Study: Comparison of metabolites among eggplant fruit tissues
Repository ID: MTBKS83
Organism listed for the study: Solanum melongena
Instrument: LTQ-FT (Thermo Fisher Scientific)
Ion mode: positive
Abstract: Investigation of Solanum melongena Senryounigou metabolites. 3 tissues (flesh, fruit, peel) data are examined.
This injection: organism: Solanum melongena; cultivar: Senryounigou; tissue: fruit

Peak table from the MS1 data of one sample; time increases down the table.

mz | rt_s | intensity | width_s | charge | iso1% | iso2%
515.811 | 1368 | 2.9e3 | 10 | - | - | -
1066.624 | 1368 | 2.4e3 | 13 | - | - | -
343.834 | 1368 | 2.3e3 | 13 | - | - | -
343.854 | 1368 | 2.3e3 | 8 | - | - | -
1031.879 | 1368 | 2.1e3 | 13 | - | - | -
1146.755 | 1368 | 2.0e3 | 35 | - | - | -
378.029 | 1368 | 2.0e3 | 564 | - | - | -
1032.092 | 1368 | 1.9e3 | 8 | - | - | -
378.050 | 1368 | 1.1e3 | 64 | - | - | -
911.421 | 1370 | 2.8e3 | 19 | - | - | -
1132.742 | 1370 | 1.6e3 | 62 | - | - | -
810.849 | 1372 | 1.2e3 | 25 | - | - | -
376.054 | 1374 | 1.0e3 | 45 | - | - | -
376.018 | 1377 | 1.6e3 | 13 | - | - | -
1139.613 | 1377 | 1.1e3 | 29 | - | - | -
1101.615 | 1380 | 1.8e3 | 263 | 1 | 96 | -
609.229 | 1380 | 1.7e3 | 236 | - | - | -
541.282 | 1380 | 1.3e3 | 13 | - | - | -
391.286 | 1382 | 2.4e3 | 45 | - | - | -
551.853 | 1382 | 1.8e3 | 29 | - | - | -
1104.703 | 1382 | 9.2e2 | 17 | - | - | -
1101.826 | 1382 | 7.5e2 | 13 | - | - | -
378.016 | 1385 | 2.1e3 | 19 | - | - | -
810.828 | 1385 | 1.2e3 | 29 | - | - | -
811.463 | 1385 | 1.0e3 | 89 | - | - | -
811.390 | 1385 | 6.6e2 | 16 | - | - | -
810.873 | 1387 | 2.5e3 | 757 | - | - | -
376.019 | 1387 | 2.4e3 | 12 | - | - | -
1119.642 | 1387 | 1.6e3 | 32 | - | - | -
304.634 | 1387 | 1.6e3 | 177 | - | - | -
955.605 | 1390 | 3.0e3 | 8 | - | - | -
377.042 | 1390 | 1.8e3 | 27 | - | - | -
376.010 | 1390 | 1.4e3 | 34 | - | - | -
1139.570 | 1390 | 1.3e3 | 19 | - | - | -
1140.746 | 1390 | 7.9e2 | 22 | - | - | -
540.592 | 1390 | 7.0e2 | 21 | - | - | -
609.307 | 1392 | 3.2e3 | 696 | - | - | -
610.259 | 1392 | 1.7e3 | 165 | - | - | -
1140.613 | 1392 | 1.0e3 | 14 | - | - | -
610.233 | 1394 | 9.9e2 | 19 | - | - | -
188.017 | 1396 | 1.1e3 | 67 | - | - | -
381.036 | 1398 | 2.1e3 | 97 | - | - | -
198.185 | 1398 | 1.4e3 | 68 | - | - | -
626.280 | 1401 | 1.5e3 | 15 | - | - | -
558.795 | 1404 | 3.1e3 | 10 | - | - | -
1134.574 | 1404 | 2.8e3 | 13 | - | - | -
1152.449 | 1404 | 2.6e3 | 12 | 1 | 62 | -
1152.675 | 1404 | 2.5e3 | 10 | 1 | 49 | -
558.733 | 1404 | 2.4e3 | 10 | - | - | -
372.517 | 1404 | 2.0e3 | 10 | - | - | -
739.427 | 1404 | 2.0e3 | 10 | - | - | -
1152.403 | 1404 | 1.9e3 | 10 | 1 | 60 | -
558.744 | 1404 | 1.9e3 | 15 | - | - | -
558.780 | 1404 | 1.7e3 | 17 | - | - | -
1117.156 | 1404 | 1.4e3 | 15 | - | - | -
1102.580 | 1404 | 8.8e2 | 120 | - | - | -
236.184 | 1406 | 2.9e3 | 87 | - | - | -
558.771 | 1406 | 2.6e3 | 15 | - | - | -
1118.159 | 1406 | 2.1e3 | 10 | - | - | -
558.722 | 1406 | 2.0e3 | 10 | - | - | -
1117.295 | 1406 | 1.7e3 | 23 | - | - | -
610.270 | 1406 | 1.1e3 | 28 | - | - | -
376.019 | 1408 | 2.1e3 | 32 | - | - | -
1118.867 | 1408 | 1.2e3 | 23 | 2 | 149 | -
811.011 | 1408 | 5.7e2 | 15 | - | - | -
378.016 | 1411 | 2.1e3 | 37 | - | - | -
1139.702 | 1411 | 1.3e3 | 62 | - | - | -
612.209 | 1411 | 1.2e3 | 15 | - | - | -
380.013 | 1413 | 7.9e2 | 27 | - | - | -
1119.779 | 1416 | 1.6e3 | 33 | - | - | -
559.353 | 1416 | 8.6e2 | 45 | - | - | -
377.043 | 1419 | 1.2e3 | 63 | - | - | -
559.338 | 1421 | 2.6e3 | 15 | - | - | -
810.963 | 1421 | 1.9e3 | 236 | - | - | -
378.046 | 1421 | 1.5e3 | 110 | - | - | -
470.358 | 1424 | 1.1e3 | 28 | - | - | -
379.031 | 1424 | 1.0e3 | 113 | - | - | -
266.232 | 1426 | 2.3e3 | 30 | - | - | -
810.327 | 1426 | 1.7e3 | 42 | - | - | -
611.288 | 1426 | 1.4e3 | 67 | - | - | -
1104.710 | 1426 | 1.2e3 | 33 | - | - | -
405.203 | 1426 | 9.2e2 | 43 | - | - | -
610.234 | 1426 | 9.2e2 | 119 | - | - | -
324.207 | 1426 | 8.8e2 | 23 | - | - | -
1118.776 | 1428 | 2.8e3 | 74 | - | - | -
1045.486 | 1428 | 1.2e3 | 8 | - | - | -
1103.667 | 1428 | 8.8e2 | 12 | - | - | -
469.338 | 1428 | 6.2e2 | 22 | - | - | -
267.236 | 1431 | 8.8e2 | 12 | - | - | -
610.247 | 1431 | 8.0e2 | 55 | - | - | -
376.019 | 1433 | 2.1e3 | 28 | - | - | -
198.185 | 1433 | 1.2e3 | 78 | - | - | -
236.178 | 1433 | 8.9e2 | 48 | - | - | -
249.202 | 1433 | 6.0e2 | 32 | - | - | -
266.227 | 1433 | 5.9e2 | 20 | - | - | -
382.029 | 1436 | 1.3e3 | 40 | - | - | -
1125.683 | 1436 | 1.2e3 | 63 | - | - | -
810.984 | 1436 | 1.0e3 | 25 | - | - | -
810.895 | 1438 | 1.5e3 | 105 | - | - | -
625.292 | 1438 | 6.3e2 | 27 | - | - | -
811.946 | 1438 | 4.7e2 | 17 | - | - | -
541.281 | 1441 | 2.0e3 | 35 | - | - | -
378.016 | 1444 | 2.0e3 | 15 | - | - | -
1139.567 | 1444 | 9.4e2 | 75 | - | - | -
610.311 | 1444 | 8.7e2 | 75 | - | - | -
198.186 | 1444 | 6.6e2 | 23 | - | - | -
1123.704 | 1446 | 2.0e3 | 65 | - | - | -
266.234 | 1446 | 1.5e3 | 20 | - | - | -
607.264 | 1446 | 1.1e3 | 40 | - | - | -
379.046 | 1446 | 8.6e2 | 40 | - | - | -
1123.774 | 1446 | 7.3e2 | 33 | - | - | -
1015.382 | 1451 | 2.2e3 | 18 | - | - | -
381.036 | 1451 | 2.0e3 | 114 | - | - | -
1119.778 | 1454 | 2.0e3 | 35 | - | - | -
249.206 | 1454 | 1.7e3 | 85 | - | - | -
266.227 | 1454 | 7.8e2 | 48 | - | - | -
1017.395 | 1456 | 1.4e3 | 15 | - | - | -
380.022 | 1456 | 1.3e3 | 127 | 1 | 37 | -
236.181 | 1456 | 7.9e2 | 37 | - | - | -
811.354 | 1456 | 6.7e2 | 20 | - | - | -
810.440 | 1459 | 2.7e3 | 521 | - | - | -
376.019 | 1459 | 2.4e3 | 43 | - | - | -
612.208 | 1459 | 8.1e2 | 30 | - | - | -
1016.386 | 1461 | 8.5e2 | 22 | - | - | -
1140.706 | 1461 | 8.1e2 | 58 | - | - | -
1140.614 | 1466 | 8.6e2 | 12 | - | - | -
382.029 | 1468 | 1.2e3 | 58 | - | - | -
304.648 | 1468 | 7.3e2 | 25 | - | - | -
378.016 | 1471 | 2.5e3 | 102 | - | - | -
551.853 | 1471 | 1.4e3 | 21 | - | - | -
559.353 | 1471 | 9.1e2 | 25 | - | - | -
1123.778 | 1471 | 9.1e2 | 43 | - | - | -
235.173 | 1474 | 1.9e3 | 73 | - | - | -
1030.394 | 1474 | 1.8e3 | 16 | - | - | -
1103.752 | 1474 | 7.7e2 | 33 | - | - | -
811.352 | 1474 | 6.3e2 | 40 | - | - | -
188.017 | 1477 | 1.1e3 | 65 | - | - | -
391.292 | 1477 | 5.9e2 | 16 | - | - | -
380.042 | 1479 | 1.1e3 | 70 | - | - | -
810.395 | 1484 | 1.7e3 | 12 | 1 | 37 | -
551.353 | 1484 | 1.4e3 | 17 | - | - | -
810.989 | 1484 | 6.5e2 | 18 | - | - | -
378.045 | 1486 | 1.4e3 | 82 | - | - | -
378.050 | 1486 | 9.8e2 | 58 | - | - | -
1120.821 | 1486 | 6.8e2 | 25 | - | - | -
609.217 | 1486 | 6.3e2 | 12 | - | - | -
405.449 | 1489 | 8.9e2 | 20 | - | - | -
810.942 | 1494 | 2.2e3 | 615 | - | - | -
1017.396 | 1494 | 2.1e3 | 48 | - | - | -
224.188 | 1494 | 1.4e3 | 10 | - | - | -
405.455 | 1494 | 7.3e2 | 20 | - | - | -
1123.705 | 1496 | 2.0e3 | 40 | - | - | -
1035.427 | 1496 | 8.1e2 | 13 | - | - | -
235.188 | 1496 | 6.6e2 | 38 | - | - | -
236.178 | 1496 | 6.4e2 | 38 | - | - | -
794.460 | 1499 | 2.8e3 | 13 | - | - | -
1121.732 | 1499 | 1.3e3 | 72 | - | - | -
377.030 | 1499 | 4.2e2 | 20 | - | - | -
379.039 | 1501 | 3.2e3 | 110 | - | - | -
376.019 | 1501 | 2.2e3 | 25 | - | - | -
625.291 | 1501 | 8.2e2 | 71 | - | - | -
405.197 | 1504 | 1.3e3 | 269 | - | - | -
1104.709 | 1504 | 1.3e3 | 65 | - | - | -
610.299 | 1504 | 1.3e3 | 147 | - | - | -
198.186 | 1504 | 1.0e3 | 25 | - | - | -
610.246 | 1504 | 9.1e2 | 18 | - | - | -
810.828 | 1506 | 1.4e3 | 88 | - | - | -
810.349 | 1506 | 1.4e3 | 99 | - | - | -
1118.854 | 1506 | 1.3e3 | 60 | - | - | -
469.361 | 1509 | 4.8e2 | 28 | - | - | -
379.043 | 1514 | 1.3e3 | 31 | - | - | -
612.209 | 1519 | 9.8e2 | 16 | - | - | -
1015.339 | 1519 | 8.8e2 | 23 | - | - | -
1140.617 | 1519 | 7.8e2 | 48 | - | - | -
309.998 | 1519 | 7.8e2 | 16 | - | - | -
391.284 | 1521 | 2.7e3 | 51 | - | - | -
376.018 | 1521 | 2.1e3 | 16 | - | - | -
1015.422 | 1521 | 1.2e3 | 26 | - | - | -
559.343 | 1521 | 1.0e3 | 23 | - | - | -
1103.540 | 1521 | 5.7e2 | 21 | - | - | -
1015.312 | 1524 | 1.3e3 | 34 | - | - | -
117.589 | 1524 | 6.5e2 | 52 | - | - | -
1140.749 | 1527 | 6.3e2 | 36 | - | - | -
1120.601 | 1527 | 4.8e2 | 18 | - | - | -
573.354 | 1532 | 2.9e3 | 18 | - | - | -
794.459 | 1532 | 1.8e3 | 18 | - | - | -
1119.779 | 1532 | 1.5e3 | 26 | - | - | -
540.960 | 1532 | 7.4e2 | 21 | - | - | -
810.461 | 1537 | 2.2e3 | 219 | - | - | -
1103.754 | 1537 | 8.3e2 | 49 | - | - | -
1139.701 | 1540 | 1.5e3 | 124 | - | - | -
1124.509 | 1540 | 1.1e3 | 24 | - | - | -
376.031 | 1542 | 1.5e3 | 18 | - | - | -
198.185 | 1542 | 1.5e3 | 13 | - | - | -
308.001 | 1545 | 6.7e2 | 26 | - | - | -
810.894 | 1548 | 1.7e3 | 129 | 2 | 63 | -
1147.764 | 1548 | 1.1e3 | 21 | - | - | -
811.352 | 1548 | 9.0e2 | 44 | - | - | -
609.320 | 1548 | 8.8e2 | 134 | - | - | -
376.044 | 1550 | 2.5e3 | 663 | - | - | -
376.019 | 1550 | 1.9e3 | 31 | - | - | -
797.480 | 1550 | 1.8e3 | 21 | - | - | -
609.242 | 1550 | 1.3e3 | 66 | - | - | -
575.347 | 1550 | 1.1e3 | 10 | - | - | -
224.186 | 1550 | 1.1e3 | 28 | - | - | -
304.648 | 1550 | 8.4e2 | 16 | - | - | -
1124.599 | 1550 | 6.2e2 | 23 | - | - | -
377.044 | 1553 | 1.2e3 | 36 | - | - | -
1118.853 | 1553 | 1.1e3 | 31 | - | - | -
610.311 | 1553 | 8.5e2 | 28 | - | - | -
524.383 | 1553 | 7.1e2 | 18 | - | - | -
378.045 | 1555 | 1.3e3 | 46 | - | - | -
405.203 | 1555 | 9.0e2 | 102 | - | - | -
625.291 | 1555 | 7.9e2 | 23 | - | - | -
117.590 | 1555 | 7.4e2 | 97 | - | - | -
551.331 | 1555 | 5.8e2 | 21 | - | - | -
780.444 | 1558 | 1.2e3 | 18 | - | - | -
610.234 | 1558 | 8.6e2 | 46 | - | - | -
266.227 | 1558 | 7.6e2 | 26 | - | - | -
796.476 | 1560 | 3.2e3 | 28 | - | - | -
1494.497 | 1560 | 1.5e3 | 31 | - | - | -
1140.564 | 1560 | 8.5e2 | 18 | - | - | -
379.030 | 1560 | 7.6e2 | 49 | - | - | -
1123.704 | 1563 | 2.4e3 | 18 | - | - | -
236.179 | 1563 | 7.1e2 | 63 | - | - | -
782.459 | 1566 | 1.7e3 | 21 | - | - | -
1119.556 | 1566 | 1.0e3 | 38 | - | - | -
610.270 | 1566 | 7.8e2 | 31 | - | - | -
198.185 | 1568 | 1.5e3 | 16 | - | - | -
376.057 | 1568 | 6.4e2 | 26 | - | - | -
1102.618 | 1571 | 1.5e3 | 148 | 1 | 36 | -
1123.734 | 1571 | 1.2e3 | 142 | 1 | 68 | -
376.019 | 1573 | 2.4e3 | 47 | - | - | -
541.281 | 1573 | 2.2e3 | 32 | - | - | -
1123.772 | 1573 | 9.2e2 | 57 | - | - | -
377.041 | 1576 | 2.1e3 | 31 | - | - | -
405.448 | 1576 | 8.1e2 | 31 | - | - | -
378.055 | 1576 | 8.0e2 | 32 | - | - | -
607.265 | 1578 | 1.1e3 | 64 | - | - | -
1123.511 | 1578 | 9.6e2 | 34 | - | - | -
1119.855 | 1578 | 9.5e2 | 27 | - | - | -
378.016 | 1581 | 2.2e3 | 32 | - | - | -
379.049 | 1581 | 1.0e3 | 33 | - | - | -
1140.744 | 1581 | 9.7e2 | 25 | - | - | -
189.015 | 1581 | 8.7e2 | 110 | - | - | -
379.044 | 1581 | 8.6e2 | 15 | - | - | -
405.203 | 1581 | 7.5e2 | 18 | - | - | -
235.170 | 1581 | 5.0e2 | 18 | - | - | -
559.338 | 1584 | 2.9e3 | 25 | - | - | -
811.444 | 1584 | 1.4e3 | 119 | - | - | -
811.375 | 1584 | 1.3e3 | 89 | - | - | -
575.348 | 1584 | 1.0e3 | 21 | - | - | -
1017.441 | 1584 | 9.2e2 | 13 | - | - | -
377.031 | 1584 | 7.7e2 | 23 | - | - | -
235.191 | 1584 | 7.7e2 | 23 | - | - | -
609.216 | 1584 | 5.9e2 | 22 | - | - | -
1034.425 | 1586 | 2.5e3 | 24 | 1 | 66 | -
1103.788 | 1586 | 9.1e2 | 45 | - | - | -
266.232 | 1589 | 2.3e3 | 102 | - | - | -
625.251 | 1589 | 1.6e3 | 22 | - | - | -
523.360 | 1589 | 1.5e3 | 67 | - | - | -
1121.735 | 1589 | 1.4e3 | 17 | - | - | -
796.476 | 1591 | 2.9e3 | 12 | - | - | -
551.853 | 1591 | 2.0e3 | 60 | - | - | -
714.551 | 1591 | 1.8e3 | 12 | - | - | -
1018.414 | 1591 | 1.1e3 | 17 | - | - | -
811.330 | 1591 | 8.4e2 | 126 | - | - | -
1494.491 | 1594 | 1.6e3 | 20 | - | - | -
198.186 | 1594 | 1.2e3 | 19 | - | - | -
810.897 | 1594 | 1.1e3 | 20 | - | - | -
470.358 | 1594 | 1.0e3 | 70 | - | - | -
380.018 | 1594 | 5.9e2 | 22 | - | - | -
780.443 | 1596 | 1.7e3 | 50 | - | - | -
304.641 | 1596 | 1.4e3 | 146 | - | - | -
266.234 | 1596 | 1.1e3 | 24 | - | - | -
609.267 | 1598 | 2.5e3 | 394 | - | - | -
236.185 | 1598 | 1.4e3 | 29 | - | - | -
482.336 | 1598 | 8.0e2 | 21 | - | - | -
600.260 | 1601 | 1.8e3 | 12 | - | - | -
391.288 | 1601 | 1.7e3 | 21 | - | - | -
377.031 | 1601 | 6.9e2 | 49 | - | - | -
224.186 | 1603 | 1.5e3 | 41 | - | - | -
378.051 | 1603 | 8.1e2 | 126 | - | - | -
117.589 | 1603 | 7.1e2 | 17 | - | - | -
469.363 | 1605 | 8.8e2 | 33 | - | - | -
663.301 | 1608 | 2.8e3 | 19 | - | - | -
664.304 | 1608 | 2.3e3 | 14 | - | - | -
645.291 | 1608 | 2.2e3 | 12 | - | - | -
198.185 | 1608 | 1.5e3 | 37 | - | - | -
610.311 | 1608 | 8.7e2 | 80 | - | - | -
540.947 | 1612 | 3.3e3 | 34 | - | - | -
782.459 | 1612 | 2.5e3 | 16 | 1 | 62 | -
1124.709 | 1612 | 2.1e3 | 54 | - | - | -
1118.856 | 1612 | 1.2e3 | 46 | - | - | -
188.018 | 1612 | 9.0e2 | 21 | - | - | -
810.984 | 1612 | 5.9e2 | 18 | - | - | -
1120.822 | 1615 | 1.1e3 | 27 | - | - | -
1118.598 | 1615 | 1.0e3 | 92 | - | - | -
380.027 | 1615 | 9.9e2 | 82 | - | - | -
1124.598 | 1615 | 7.5e2 | 16 | - | - | -
379.045 | 1615 | 7.0e2 | 21 | - | - | -
235.170 | 1615 | 7.0e2 | 27 | - | - | -
1118.813 | 1617 | 3.2e3 | 492 | - | - | -
1118.639 | 1617 | 2.2e3 | 249 | 1 | 62 | -
625.291 | 1617 | 1.2e3 | 99 | - | - | -
236.184 | 1619 | 2.5e3 | 170 | - | - | -
376.032 | 1619 | 2.0e3 | 250 | - | - | -
810.393 | 1619 | 1.8e3 | 93 | - | - | -
1101.823 | 1619 | 1.3e3 | 284 | - | - | -
1124.777 | 1619 | 9.8e2 | 16 | - | - | -
266.228 | 1619 | 7.0e2 | 51 | - | - | -
1119.695 | 1621 | 3.0e3 | 156 | - | - | -
811.444 | 1621 | 1.1e3 | 171 | - | - | -
189.015 | 1621 | 8.0e2 | 34 | - | - | -
559.338 | 1624 | 3.2e3 | 20 | - | - | -
249.206 | 1624 | 1.6e3 | 78 | - | - | -
524.262 | 1624 | 1.4e3 | 14 | - | - | -
235.186 | 1624 | 1.2e3 | 46 | - | - | -
1102.580 | 1624 | 1.1e3 | 120 | - | - | -
811.464 | 1624 | 1.1e3 | 66 | - | - | -
376.019 | 1626 | 2.1e3 | 29 | - | - | -
377.041 | 1626 | 2.1e3 | 110 | - | - | -
378.016 | 1626 | 2.1e3 | 41 | - | - | -
304.634 | 1626 | 1.8e3 | 295 | - | - | -
610.233 | 1626 | 1.0e3 | 18 | - | - | -
522.366 | 1626 | 8.7e2 | 23 | - | - | -
1119.635 | 1626 | 8.2e2 | 20 | - | - | -
482.343 | 1626 | 8.0e2 | 20 | - | - | -
1018.401 | 1628 | 1.4e3 | 18 | - | - | -
380.042 | 1628 | 1.3e3 | 265 | - | - | -
188.017 | 1628 | 1.2e3 | 198 | - | - | -
1139.614 | 1630 | 1.7e3 | 113 | - | - | -
1139.700 | 1632 | 1.8e3 | 117 | - | - | -
522.337 | 1632 | 8.9e2 | 48 | - | - | -
405.203 | 1632 | 8.0e2 | 20 | - | - | -
391.273 | 1632 | 7.0e2 | 37 | - | - | -
376.024 | 1635 | 2.1e3 | 623 | - | - | -
664.306 | 1635 | 1.3e3 | 16 | - | - | -
248.168 | 1635 | 9.2e2 | 16 | - | - | -
1140.744 | 1635 | 8.4e2 | 25 | - | - | -
376.048 | 1637 | 2.1e3 | 472 | - | - | -
524.363 | 1637 | 1.8e3 | 41 | - | - | -
810.895 | 1637 | 1.6e3 | 111 | - | - | -
609.320 | 1637 | 8.8e2 | 61 | - | - | -
391.293 | 1637 | 6.8e2 | 30 | - | - | -
235.177 | 1639 | 2.7e3 | 115 | - | - | -
496.358 | 1639 | 2.4e3 | 101 | - | - | -
496.365 | 1639 | 1.6e3 | 70 | - | - | -
1124.707 | 1639 | 1.4e3 | 34 | - | - | -
248.672 | 1639 | 1.2e3 | 67 | - | - | -
1142.660 | 1639 | 1.1e3 | 32 | - | - | -
1140.569 | 1639 | 9.4e2 | 27 | - | - | -
1104.711 | 1642 | 1.9e3 | 52 | - | - | -
541.281 | 1642 | 1.6e3 | 21 | - | - | -
1134.747 | 1642 | 1.2e3 | 52 | - | - | -
248.667 | 1642 | 1.1e3 | 71 | - | - | -
377.044 | 1642 | 1.1e3 | 32 | - | - | -
523.360 | 1642 | 1.0e3 | 11 | - | - | -
117.589 | 1642 | 7.5e2 | 34 | - | - | -
496.329 | 1644 | 2.5e3 | 61 | - | - | -
376.019 | 1644 | 1.9e3 | 25 | - | - | -
559.353 | 1644 | 1.1e3 | 181 | - | - | -
497.326 | 1646 | 2.3e3 | 80 | - | - | -
497.360 | 1646 | 2.1e3 | 66 | - | - | -
378.050 | 1646 | 1.2e3 | 41 | - | - | -
496.381 | 1646 | 9.1e2 | 18 | - | - | -
377.031 | 1646 | 7.0e2 | 18 | - | - | -
235.191 | 1646 | 6.6e2 | 25 | - | - | -
1101.745 | 1649 | 2.5e3 | 790 | - | - | -
248.166 | 1649 | 1.7e3 | 78 | - | - | -
497.318 | 1649 | 1.2e3 | 32 | - | - | -
1123.772 | 1649 | 1.1e3 | 39 | - | - | -
1123.552 | 1649 | 1.0e3 | 20 | - | - | -
378.055 | 1649 | 8.8e2 | 34 | - | - | -
497.352 | 1651 | 2.4e3 | 75 | - | - | -
524.363 | 1651 | 1.5e3 | 16 | - | - | -
1103.620 | 1651 | 7.6e2 | 30 | - | - | -
551.352 | 1653 | 2.3e3 | 18 | - | - | -
498.347 | 1653 | 1.6e3 | 34 | - | - | -
497.333 | 1653 | 1.5e3 | 69 | - | - | -
482.308 | 1653 | 1.2e3 | 101 | - | - | -
447.250 | 1653 | 1.0e3 | 25 | - | - | -
796.498 | 1653 | 1.0e3 | 29 | - | - | -
1124.734 | 1653 | 1.0e3 | 23 | - | - | -
497.368 | 1653 | 8.2e2 | 11 | - | - | -
405.203 | 1653 | 7.3e2 | 23 | - | - | -
794.459 | 1655 | 2.1e3 | 20 | - | - | -
1104.617 | 1655 | 1.3e3 | 66 | - | - | -
496.374 | 1655 | 9.9e2 | 55 | - | - | -
248.160 | 1655 | 8.3e2 | 54 | - | - | -
1141.615 | 1655 | 7.5e2 | 21 | - | - | -
575.370 | 1658 | 2.5e3 | 18 | - | - | -
376.019 | 1658 | 2.2e3 | 14 | - | - | -
378.045 | 1658 | 1.9e3 | 76 | - | - | -
1125.708 | 1658 | 9.7e2 | 23 | - | - | -
496.292 | 1658 | 9.0e2 | 46 | - | - | -
1140.572 | 1658 | 8.7e2 | 14 | - | - | -
483.327 | 1660 | 2.1e3 | 14 | - | - | -
540.593 | 1660 | 7.2e2 | 39 | - | - | -
304.627 | 1660 | 5.2e2 | 25 | - | - | -
